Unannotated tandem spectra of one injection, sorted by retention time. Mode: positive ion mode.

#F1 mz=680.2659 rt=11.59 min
#1 98.991|0.07
#2 124.083|0.08
#3 200.118|0.07
#4 337.106|0.30
#5 337.323|0.08
#6 338.105|0.23
#7 354.942|0.06
#8 365.134|1.00
#9 366.140|0.25
#10 388.837|0.06
#11 397.083|0.09
#12 402.773|0.10
#13 421.728|0.08
#14 442.972|0.07
#15 484.770|0.06
#16 490.409|0.07
#17 499.745|0.07
#18 505.256|0.06
#19 507.774|0.07
#20 511.697|0.10
#21 513.668|0.12
#22 559.873|0.07
#23 571.913|0.12
#24 585.672|0.06
#25 607.669|0.08
#26 610.655|0.07
#27 668.566|0.07
#28 671.270|0.08

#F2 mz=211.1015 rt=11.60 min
#1 99.042|0.07
#2 105.008|0.08
#3 105.033|0.65
#4 147.010|0.08
#5 147.944|0.09
#6 149.023|0.07
#7 149.058|1.00
#8 150.060|0.14
#9 154.999|0.06
#10 155.977|0.06
#11 160.911|0.08
#12 163.974|0.06
#13 176.903|0.06
#14 186.956|0.07
#15 188.928|0.13
#16 189.007|0.08
#17 193.119|0.11
#18 193.929|0.12
#19 194.119|0.08
#20 205.032|0.07
#21 205.920|0.09
#22 207.909|0.12

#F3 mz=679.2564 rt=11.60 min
#1 105.033|0.08
#2 147.041|0.08
#3 149.065|0.13
#4 156.107|0.10
#5 254.889|0.09
#6 337.103|0.74
#7 338.098|0.11
#8 365.075|0.13
#9 365.136|1.00
#10 366.139|0.39
#11 367.148|0.17
#12 383.340|0.10
#13 426.737|0.13
#14 426.795|0.09
#15 433.051|0.08
#16 467.009|0.12
#17 470.243|0.10
#18 473.726|0.10
#19 484.858|0.08
#20 499.781|0.07
#21 513.099|0.08
#22 544.636|0.08
#23 551.941|0.10
#24 560.666|0.07
#25 570.765|0.11
#26 597.007|0.11
#27 602.388|0.08
#28 603.107|0.09

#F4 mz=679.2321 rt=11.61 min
#1 149.059|0.13
#2 167.030|0.08
#3 337.100|1.00
#4 337.130|0.20
#5 338.102|0.10
#6 339.209|0.06
#7 365.136|0.83
#8 366.134|0.26
#9 367.140|0.08
#10 450.191|0.08
#11 458.659|0.07
#12 460.767|0.07
#13 502.365|0.08
#14 506.392|0.07
#15 515.024|0.07
#16 520.283|0.07
#17 561.069|0.07
#18 573.891|0.07
#19 578.710|0.06
#20 579.284|0.07
#21 582.516|0.13
#22 586.612|0.06
#23 608.172|0.07
#24 609.348|0.07
#25 626.253|0.07
#26 631.850|0.13
#27 637.539|0.07
#28 646.908|0.07

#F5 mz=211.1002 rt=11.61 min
#1 105.034|0.52
#2 117.002|0.07
#3 149.059|1.00
#4 150.062|0.06
#5 170.916|0.08
#6 176.976|0.08
#7 181.036|0.06
#8 186.987|0.07
#9 187.905|0.05
#10 188.925|0.16
#11 192.109|0.05
#12 193.924|0.06
#13 196.989|0.05
#14 203.985|0.05
#15 206.946|0.10

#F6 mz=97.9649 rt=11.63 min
#1 87.006|0.30
#2 88.953|0.18
#3 96.009|1.00

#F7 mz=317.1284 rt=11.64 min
#1 105.033|0.12
#2 149.060|1.00
#3 150.065|0.16
#4 249.877|0.03
#5 267.883|0.05

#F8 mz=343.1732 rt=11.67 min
#1 77.038|0.05
#2 105.033|0.16
#3 161.973|0.03
#4 163.075|1.00
#5 164.078|0.24
#6 203.033|0.04
#7 283.901|0.04
#8 300.893|0.03

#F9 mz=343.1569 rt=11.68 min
#1 105.034|0.33
#2 106.037|0.03
#3 163.076|1.00
#4 164.078|0.22

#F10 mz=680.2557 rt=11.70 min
#1 105.034|0.09
#2 149.054|0.06
#3 163.056|0.05
#4 163.075|0.04
#5 180.011|0.05
#6 335.092|0.08
#7 337.100|0.54
#8 338.108|0.13
#9 341.238|0.05
#10 365.132|1.00
#11 366.110|0.12
#12 366.146|0.17
#13 367.145|0.17
#14 372.819|0.07
#15 394.863|0.04
#16 445.069|0.08
#17 474.445|0.06
#18 477.562|0.06
#19 480.904|0.05
#20 542.170|0.09
#21 563.701|0.05
#22 572.594|0.08
#23 578.684|0.06
#24 585.786|0.05
#25 586.953|0.06
#26 614.341|0.05
#27 645.163|0.05
#28 677.742|0.05

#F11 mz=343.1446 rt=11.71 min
#1 105.034|0.21
#2 163.075|1.00
#3 164.079|0.10
#4 308.915|0.03

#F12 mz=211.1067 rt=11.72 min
#1 84.960|0.06
#2 88.951|0.06
#3 93.070|0.06
#4 105.034|0.47
#5 117.092|0.08
#6 118.897|0.11
#7 121.058|0.06
#8 130.010|0.14
#9 149.040|0.07
#10 149.062|1.00
#11 150.062|0.23
#12 150.929|0.10
#13 170.920|0.07
#14 179.000|0.05
#15 181.964|0.13
#16 182.029|0.09
#17 183.079|0.07
#18 186.922|0.06
#19 186.965|0.11
#20 188.921|0.13
#21 195.105|0.07
#22 197.012|0.06
#23 200.918|0.07
#24 205.973|0.09
#25 206.934|0.05

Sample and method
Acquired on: maXis
Run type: blank
Dataset: Danone fermentation study
MassIVE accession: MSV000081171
